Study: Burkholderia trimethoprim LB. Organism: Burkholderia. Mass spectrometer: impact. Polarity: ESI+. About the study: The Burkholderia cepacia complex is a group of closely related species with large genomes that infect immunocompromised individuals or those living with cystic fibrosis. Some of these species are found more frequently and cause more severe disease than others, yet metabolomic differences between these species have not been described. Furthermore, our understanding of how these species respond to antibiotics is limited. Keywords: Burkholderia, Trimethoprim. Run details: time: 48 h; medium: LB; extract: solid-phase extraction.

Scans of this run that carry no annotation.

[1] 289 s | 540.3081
m_z = { 70.069, 86.101, 116.076, 126.061, 141.109, 155.125, 183.121, 183.157, 195.121, 200.149, 201.152, 211.154, 215.149, 216.152, 228.145, 229.164, 230.125, 308.212, 312.207, 316.201, 391.254, 409.264, 417.759, 418.260, 426.764, 427.266, 531.328, 531.828 };
h = { 252, 188, 34, 35, 56, 96, 79, 69, 46, 480, 54, 74, 999, 115, 245, 34, 29, 78, 32, 94, 32, 35, 40, 29, 60, 30, 38, 31 };

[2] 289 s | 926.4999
m_z = { 70.069, 169.141, 197.137, 217.143, 245.127, 294.195, 342.198, 355.178, 356.163, 358.229, 373.189, 413.275, 427.291, 441.271, 455.287, 456.290, 472.314, 486.293, 526.364, 554.360, 555.360, 583.352, 584.354, 654.430, 682.425, 683.429, 827.469, 828.471 };
h = { 298, 666, 867, 145, 628, 256, 461, 280, 139, 238, 118, 179, 211, 290, 679, 199, 154, 289, 145, 333, 218, 999, 298, 194, 494, 186, 339, 134 };

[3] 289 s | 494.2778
m_z = { 70.069, 86.101, 98.065, 110.077, 116.077, 120.086, 126.061, 129.109, 136.082, 183.158, 211.155, 215.150, 229.166, 437.758, 438.258 };
h = { 999, 368, 95, 103, 304, 72, 104, 77, 72, 324, 362, 151, 137, 232, 113 };

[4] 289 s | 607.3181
m_z = { 70.068, 86.101, 120.086, 126.061, 183.158, 195.122, 211.154, 212.152, 215.149, 216.108, 226.129, 229.165, 234.119, 296.172, 298.190, 314.151, 323.187, 331.178, 395.247, 428.234, 429.238, 483.309, 526.297, 554.823, 555.322, 575.309, 598.338, 598.836 };
h = { 679, 121, 270, 81, 237, 155, 208, 153, 175, 86, 245, 163, 77, 97, 79, 85, 174, 268, 96, 999, 241, 88, 74, 217, 137, 116, 76, 86 };

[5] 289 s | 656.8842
m_z = { 70.068, 86.101, 98.064, 110.077, 116.076, 126.061, 169.141, 183.158, 197.138, 211.154, 215.149, 229.166, 235.130, 244.140, 245.139, 253.142, 308.213, 360.208, 383.228, 383.728, 560.337 };
h = { 566, 409, 102, 999, 166, 146, 151, 530, 195, 393, 119, 221, 180, 200, 168, 284, 101, 166, 225, 98, 135 };

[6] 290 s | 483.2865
m_z = { 70.069, 74.064, 84.048, 86.101, 98.065, 101.076, 126.061, 169.141, 183.157, 195.121, 211.154, 215.149, 216.152, 230.124, 294.195, 308.211, 312.206, 316.200, 376.238, 391.252, 409.264, 415.761, 417.758, 421.300, 424.767, 474.303, 474.803, 475.304 };
h = { 351, 34, 34, 97, 39, 27, 38, 22, 127, 32, 152, 999, 115, 28, 33, 73, 31, 97, 32, 39, 38, 34, 25, 28, 45, 137, 95, 27 };

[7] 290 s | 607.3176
m_z = { 70.069, 86.101, 110.077, 120.086, 126.061, 183.158, 195.122, 211.154, 212.150, 215.148, 217.093, 226.129, 229.165, 234.119, 296.174, 298.189, 314.149, 323.186, 331.177, 395.247, 428.234, 429.237, 483.310, 508.336, 526.295, 554.823, 555.323, 598.838 };
h = { 616, 147, 99, 287, 86, 247, 149, 259, 149, 216, 84, 234, 194, 78, 95, 88, 99, 165, 307, 103, 999, 261, 92, 81, 101, 207, 120, 102 };

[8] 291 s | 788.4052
m_z = { 70.069, 110.077, 120.086, 195.122, 211.154, 217.094, 217.144, 226.130, 229.166, 245.141, 266.137, 323.185, 331.177, 428.234, 429.237, 476.284 };
h = { 80, 75, 126, 71, 65, 51, 107, 133, 91, 117, 192, 90, 280, 999, 261, 125 };

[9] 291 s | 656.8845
m_z = { 70.069, 86.100, 98.065, 110.076, 116.076, 120.086, 126.061, 169.142, 183.158, 195.122, 197.138, 211.154, 217.142, 226.129, 229.165, 235.129, 244.141, 251.162, 253.142, 263.151, 308.211, 360.209, 383.228, 383.732 };
h = { 708, 351, 73, 999, 149, 82, 135, 122, 467, 82, 188, 416, 121, 74, 121, 242, 164, 104, 306, 141, 107, 306, 394, 170 };

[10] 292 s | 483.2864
m_z = { 70.068, 74.064, 84.048, 86.100, 98.065, 101.076, 126.061, 169.141, 183.157, 195.122, 211.153, 215.148, 216.152, 230.124, 294.194, 308.211, 312.206, 316.200, 376.237, 391.252, 409.263, 415.761, 417.758, 421.300, 424.766, 474.303, 474.803, 475.303 };
h = { 366, 33, 36, 103, 36, 29, 43, 22, 131, 34, 151, 999, 113, 27, 30, 69, 29, 96, 30, 37, 39, 36, 22, 26, 39, 128, 90, 30 };

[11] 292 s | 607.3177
m_z = { 70.069, 86.100, 106.055, 120.086, 126.061, 183.157, 195.122, 211.153, 212.149, 215.148, 226.128, 229.165, 230.168, 234.119, 278.163, 296.174, 298.191, 314.149, 323.186, 331.176, 395.247, 428.233, 429.235, 554.819, 555.323, 575.309, 598.835, 605.369 };
h = { 651, 126, 76, 221, 97, 262, 147, 233, 121, 135, 209, 229, 85, 85, 78, 83, 79, 88, 160, 279, 132, 999, 217, 209, 128, 78, 83, 89 };

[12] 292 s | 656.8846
m_z = { 70.068, 86.100, 98.065, 110.076, 111.080, 116.076, 126.060, 169.141, 183.157, 197.137, 201.132, 211.154, 212.156, 215.149, 226.129, 229.165, 230.124, 235.130, 244.141, 253.141, 263.151, 308.212, 360.208, 383.228, 383.729 };
h = { 583, 364, 106, 999, 83, 137, 118, 94, 461, 122, 67, 301, 69, 93, 93, 122, 79, 198, 170, 301, 182, 119, 388, 439, 209 };
